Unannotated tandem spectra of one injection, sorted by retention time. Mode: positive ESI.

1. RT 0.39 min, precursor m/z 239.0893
142.0497 (4), 153.0907 (9), 174.9911 (17), 181.0857 (6), 193.0018 (20), 198.1122 (100), 199.1159 (4), 239.0886 (23)

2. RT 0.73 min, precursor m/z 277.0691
67.0542 (7), 69.0698 (5), 79.0540 (6), 81.0698 (10), 87.0438 (9), 93.0697 (10), 95.0853 (9), 105.0695 (5), 107.0854 (8), 119.0855 (5), 121.1008 (9), 123.1163 (5), 133.1015 (5), 135.1165 (6), 139.0728 (5), 147.1166 (5), 149.1324 (6), 163.1478 (9), 175.0747 (8), 177.0906 (10), 203.0700 (42), 204.0736 (5), 205.0859 (16), 217.0850 (7), 217.1954 (5), 231.0648 (99), 232.0683 (11), 233.0805 (31), 235.1689 (6), 237.0734 (8), 253.8800 (6), 258.0840 (5), 259.0596 (100), 260.0636 (8), 261.0746 (5), 277.0685 (64)

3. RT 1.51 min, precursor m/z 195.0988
69.0447 (4), 113.9635 (4), 136.0391 (5), 165.0880 (100), 178.0859 (10)

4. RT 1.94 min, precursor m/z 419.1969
121.0279 (4), 161.0545 (11), 205.0802 (100), 237.1066 (26), 249.1065 (99), 419.1959 (16)

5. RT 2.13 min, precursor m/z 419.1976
161.0540 (8), 193.0804 (4), 205.0805 (80), 237.1065 (21), 249.1066 (100), 250.1092 (5), 419.1986 (18)

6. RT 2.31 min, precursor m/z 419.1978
161.0543 (6), 193.0805 (4), 205.0804 (45), 237.1064 (13), 249.1065 (100), 250.1093 (6), 419.1979 (12)

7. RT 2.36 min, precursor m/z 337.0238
55.9346 (11), 69.0699 (4), 97.0647 (8), 121.0282 (100), 121.0646 (4), 122.0317 (5), 183.9818 (4), 238.9629 (6), 240.9665 (10), 272.0804 (7)

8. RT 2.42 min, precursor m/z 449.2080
161.0543 (10), 173.0542 (35), 205.0804 (100), 217.0806 (21), 237.1064 (30), 249.1066 (45), 355.1460 (7), 387.1713 (66), 388.1743 (5), 419.2009 (9)

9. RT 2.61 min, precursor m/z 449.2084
161.0543 (18), 173.0542 (14), 205.0804 (39), 217.0804 (25), 237.1061 (11), 249.1065 (100), 250.1090 (6), 279.1170 (15), 387.1714 (43), 419.1985 (11)

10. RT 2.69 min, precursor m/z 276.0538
153.0544 (4), 174.0043 (4), 181.0854 (9), 201.0426 (6), 203.0698 (10), 209.0485 (8), 211.0275 (11), 229.0377 (5), 229.0853 (4), 231.0648 (21), 233.0803 (7), 235.0264 (8), 253.0378 (100), 254.0411 (7), 257.0804 (15), 258.0853 (5), 259.0594 (25), 271.0484 (67), 276.0541 (11)

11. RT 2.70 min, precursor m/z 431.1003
214.1069 (10), 235.0268 (9), 253.0378 (100), 254.0407 (7), 271.0484 (78), 271.2050 (5), 272.0495 (6), 276.0534 (8), 280.1028 (4), 431.0965 (32)

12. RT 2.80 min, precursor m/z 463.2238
205.0805 (25), 237.1066 (15), 249.1066 (100), 250.1095 (5), 463.2256 (8)

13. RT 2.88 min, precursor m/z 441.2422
139.0725 (6), 151.0724 (29), 153.0880 (64), 165.0880 (72), 177.0881 (5), 181.0829 (13), 183.0986 (52), 195.0986 (100), 196.1011 (5), 215.1242 (7), 227.1247 (27), 345.1629 (31), 409.2152 (7)

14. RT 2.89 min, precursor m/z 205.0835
84.9595 (8), 120.0805 (100), 143.9965 (5), 162.0909 (19), 166.0858 (39)

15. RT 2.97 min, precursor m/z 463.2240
161.0543 (5), 205.0804 (39), 216.1229 (7), 217.1264 (5), 237.1068 (10), 249.1065 (100), 250.1097 (5), 261.1055 (5), 281.1332 (12), 293.1327 (72), 294.1354 (6), 309.9757 (5), 463.2237 (30)

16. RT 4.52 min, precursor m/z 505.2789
55.0544 (10), 69.0698 (12), 71.0491 (100), 81.0698 (19), 83.0854 (28), 93.0697 (16), 95.0491 (13), 95.0852 (20), 97.0648 (13), 107.0854 (11), 109.0647 (17), 111.0438 (11), 111.0803 (50), 119.0853 (14), 121.1009 (26), 123.0440 (10), 127.0751 (14), 129.0907 (24), 137.0593 (10), 145.1007 (11), 147.1165 (12), 149.0962 (9), 161.0959 (14), 173.0959 (13), 175.1111 (12), 187.1115 (10), 189.0905 (25), 191.1063 (12), 195.0645 (18), 229.1214 (10), 251.0903 (28), 399.0503 (9), 400.0576 (17), 469.2568 (20), 487.2693 (35), 505.2819 (53)

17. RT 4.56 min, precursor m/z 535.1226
111.0437 (7), 121.0282 (13), 297.0386 (7), 339.0490 (85), 340.0564 (100), 341.0632 (27), 360.0611 (5), 361.0695 (33), 362.0765 (15), 371.0531 (4), 385.0697 (9), 387.0864 (5), 403.0807 (4), 413.0640 (12), 415.0800 (11), 425.0610 (5), 431.0741 (7), 441.0597 (8), 443.0736 (8), 459.0701 (9), 461.0854 (4), 499.1016 (5)

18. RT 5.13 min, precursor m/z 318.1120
107.0853 (4), 229.0745 (4), 254.0695 (10), 272.0802 (100), 273.0828 (8), 277.0883 (4), 287.0180 (13), 290.0906 (33), 295.0958 (29), 299.0539 (6), 300.0589 (5), 318.1145 (4)

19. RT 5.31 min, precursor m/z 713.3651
177.0880 (13), 207.0984 (15), 261.1064 (9), 280.2629 (31), 281.2663 (19), 293.1322 (5), 337.1586 (100), 338.1612 (8), 369.1846 (43), 370.1865 (4), 413.2101 (12), 651.3276 (95), 652.3295 (16), 683.3526 (19)

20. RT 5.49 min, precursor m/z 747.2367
174.9808 (5), 176.9969 (5), 180.9915 (7), 208.0026 (52), 216.9913 (13), 229.0279 (17), 231.0187 (11), 232.9870 (7), 250.0128 (5), 257.0229 (10), 273.0174 (5), 275.0332 (5), 284.0335 (15), 299.0327 (5), 300.0284 (12), 302.0438 (9), 315.0281 (13), 317.0437 (7), 326.0445 (7), 333.0385 (8), 342.0391 (17), 344.0546 (36), 356.0908 (100), 357.0968 (10), 360.0490 (9), 384.0865 (9), 386.0646 (10), 402.1016 (7), 444.1066 (58), 445.1104 (7), 460.1018 (36), 485.1344 (8), 504.1274 (23), 520.1235 (15), 620.1757 (5), 747.2372 (73)

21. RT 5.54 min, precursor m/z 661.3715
163.0725 (5), 177.0880 (88), 207.0985 (100), 208.1004 (4), 253.1405 (6), 269.1360 (6), 283.1507 (70), 284.1547 (5), 301.1613 (23), 315.1768 (8), 324.0602 (6), 325.0685 (6)

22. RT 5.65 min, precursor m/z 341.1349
95.0854 (4), 173.0957 (11), 298.2733 (4), 299.1611 (100), 300.1645 (30), 341.1352 (93)

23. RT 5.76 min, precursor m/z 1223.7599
616.3654 (100), 617.3683 (14), 630.3808 (52), 631.3840 (7)

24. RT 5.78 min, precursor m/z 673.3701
177.0878 (100), 207.0984 (97), 208.1017 (5), 253.1401 (6), 283.1505 (49), 301.1609 (12), 377.2132 (4)

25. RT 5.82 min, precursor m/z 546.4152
273.0753 (5), 294.2784 (94), 295.2827 (10), 312.2889 (100), 313.2927 (10), 323.6772 (35), 324.1783 (10), 537.3118 (6)

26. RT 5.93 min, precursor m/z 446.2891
85.0646 (28), 91.0540 (14), 95.0853 (12), 100.1120 (11), 105.0697 (32), 107.0852 (10), 109.1010 (12), 113.0593 (23), 119.0852 (29), 121.1011 (10), 126.0911 (10), 145.1009 (29), 159.1165 (17), 161.1321 (100), 168.1015 (84), 170.1172 (29), 182.1169 (10), 187.1479 (11), 189.1270 (16), 196.0961 (15), 212.0913 (18), 214.1069 (74), 215.1105 (15), 215.1791 (25), 233.1894 (11), 261.1845 (31), 269.1893 (33), 285.1839 (10), 392.2575 (32), 409.2716 (19), 410.2700 (31), 411.2863 (16), 427.2725 (11), 428.2794 (52), 429.2969 (26), 446.2936 (87)

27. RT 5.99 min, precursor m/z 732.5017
60.0445 (63), 282.2784 (18), 300.2889 (20), 318.2994 (100), 319.3028 (11)

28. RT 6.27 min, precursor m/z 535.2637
104.9922 (76), 407.2545 (100), 408.2581 (14), 429.2365 (48), 430.2398 (7), 448.2809 (9), 467.2760 (5), 489.2577 (33), 490.2611 (6)

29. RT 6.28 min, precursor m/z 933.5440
104.9921 (64), 407.2544 (100), 408.2579 (13), 429.2363 (60), 430.2396 (7), 448.2810 (13), 489.2574 (65), 490.2604 (11)

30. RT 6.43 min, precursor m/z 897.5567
236.0887 (9), 434.2653 (7), 450.2602 (21), 452.2757 (100), 453.2789 (16), 468.2705 (14)

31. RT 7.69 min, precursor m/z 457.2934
55.0544 (8), 57.0701 (9), 69.0698 (58), 81.0697 (23), 83.0853 (20), 95.0853 (24), 97.1010 (7), 107.0853 (9), 109.1010 (20), 123.1166 (15), 135.1166 (9), 137.1322 (15), 147.0801 (8), 149.1320 (13), 163.0751 (7), 163.1476 (7), 173.0959 (9), 175.0750 (89), 189.0907 (12), 193.0854 (42), 201.0907 (17), 215.1061 (53), 229.1222 (10), 233.1166 (9), 269.1531 (7), 271.1692 (7), 323.2571 (7), 353.2827 (51), 354.2855 (9), 395.2932 (66), 396.2962 (12), 397.2726 (44), 398.2755 (8), 438.2614 (6), 439.2804 (20), 457.2902 (100)

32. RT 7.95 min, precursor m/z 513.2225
185.1733 (8), 226.0002 (10), 230.0317 (10), 273.0137 (100), 278.2474 (14), 282.0501 (22), 348.0748 (8), 368.1153 (13), 371.1379 (11), 383.1022 (10), 384.1072 (14), 385.1140 (13), 386.1270 (14), 396.1078 (18), 397.1256 (17), 398.1250 (29), 399.1353 (63), 400.1407 (34), 401.1478 (82), 402.1544 (18), 414.1197 (15), 416.1729 (8), 418.1523 (9), 433.1380 (13), 434.1842 (22), 437.1337 (12), 440.1647 (15), 442.1752 (29), 443.1792 (9), 470.2867 (46), 471.2019 (9), 472.1911 (41), 489.2116 (14), 490.2089 (29), 508.2199 (9), 513.2245 (29)

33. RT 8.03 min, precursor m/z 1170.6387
243.1435 (1), 257.1225 (1), 260.1341 (2), 273.0815 (3), 286.1492 (3), 288.1650 (11), 377.2507 (2), 387.2331 (4), 390.2342 (1), 399.2330 (14), 400.2355 (1), 427.2276 (5), 441.2431 (4), 449.2718 (5), 471.2539 (4), 485.2326 (2), 516.2751 (1), 523.2859 (3), 569.2547 (1), 596.3773 (2), 650.3860 (2), 664.3625 (3), 716.3572 (3), 727.3948 (1), 747.4000 (4), 836.4822 (2), 880.4755 (2), 911.5148 (8), 912.5190 (2), 920.5439 (1), 992.5715 (2), 1126.6458 (4), 1127.6481 (1), 1142.6420 (13), 1143.6436 (4), 1170.6372 (100)

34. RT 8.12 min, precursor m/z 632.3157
81.0696 (3), 161.0207 (3), 193.0706 (5), 194.0784 (24), 217.0467 (9), 353.2287 (9), 388.1356 (11), 438.2601 (74), 439.2633 (12), 632.3167 (100)

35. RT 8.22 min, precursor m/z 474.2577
62.9818 (7), 77.9685 (2), 157.0106 (1), 171.9975 (2), 173.0056 (6), 186.0138 (1), 190.0834 (7), 214.0808 (4), 214.1064 (1), 229.0680 (20), 230.0713 (1), 241.0678 (6), 268.1277 (2), 273.0577 (22), 274.0610 (2), 358.2368 (1), 402.2000 (2), 403.2076 (3), 404.2154 (4), 430.2321 (5), 432.1741 (3), 433.1777 (2), 456.2474 (6), 457.2486 (1), 474.2576 (100)

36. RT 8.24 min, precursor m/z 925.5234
135.0801 (9), 191.1062 (10), 229.0680 (11), 273.0578 (10), 474.2576 (100), 475.2604 (16)

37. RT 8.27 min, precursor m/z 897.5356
286.0954 (5), 287.0290 (5), 394.1672 (5), 396.1842 (17), 410.1691 (5), 413.1472 (11), 414.1959 (12), 432.2054 (28), 437.2107 (5), 450.2198 (19), 455.2261 (8), 468.2465 (47), 469.2564 (6), 486.2538 (100), 487.2591 (14), 491.2571 (8), 504.2650 (25), 509.2691 (55), 510.2743 (9), 550.2946 (4), 681.3392 (8), 825.4472 (5), 853.4963 (4), 879.5133 (46), 880.5157 (17)

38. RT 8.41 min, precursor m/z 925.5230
135.0801 (7), 191.1063 (6), 229.0680 (10), 273.0578 (10), 474.2577 (100), 475.2607 (15)

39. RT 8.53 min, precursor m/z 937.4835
163.0385 (2), 184.0733 (2), 236.0888 (42), 237.0920 (2), 294.0249 (3), 309.0110 (28), 327.0214 (2), 348.0694 (4), 350.0366 (6), 363.0581 (2), 380.2184 (27), 381.2223 (3), 413.1482 (2), 419.0970 (3), 422.1215 (2), 433.1143 (4), 434.2654 (11), 435.1302 (36), 436.1338 (8), 437.1456 (41), 438.1497 (7), 450.2593 (2), 452.2780 (2), 466.1846 (8), 476.1573 (5), 478.1725 (8), 481.2079 (2), 491.1939 (5), 508.1964 (2), 509.2036 (24), 510.2073 (4), 526.2064 (8), 541.1921 (2), 865.4194 (3), 919.4678 (5), 937.4814 (100)

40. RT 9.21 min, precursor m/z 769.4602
195.0025 (9), 299.1973 (85), 300.2006 (9), 340.2234 (5), 343.1869 (100), 344.1904 (10), 769.4626 (8)

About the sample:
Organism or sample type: Alternaria
Acquired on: Q Exactive
Study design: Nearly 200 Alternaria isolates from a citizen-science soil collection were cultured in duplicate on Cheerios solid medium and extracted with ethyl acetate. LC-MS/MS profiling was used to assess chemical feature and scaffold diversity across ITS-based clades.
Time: 3 weeks
Material: fungal culture extract
Method: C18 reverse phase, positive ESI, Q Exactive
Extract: ethyl acetate
Project: Chemical and Genetic Fungal Diversity
Tags: LCMS, ALTERNARIA
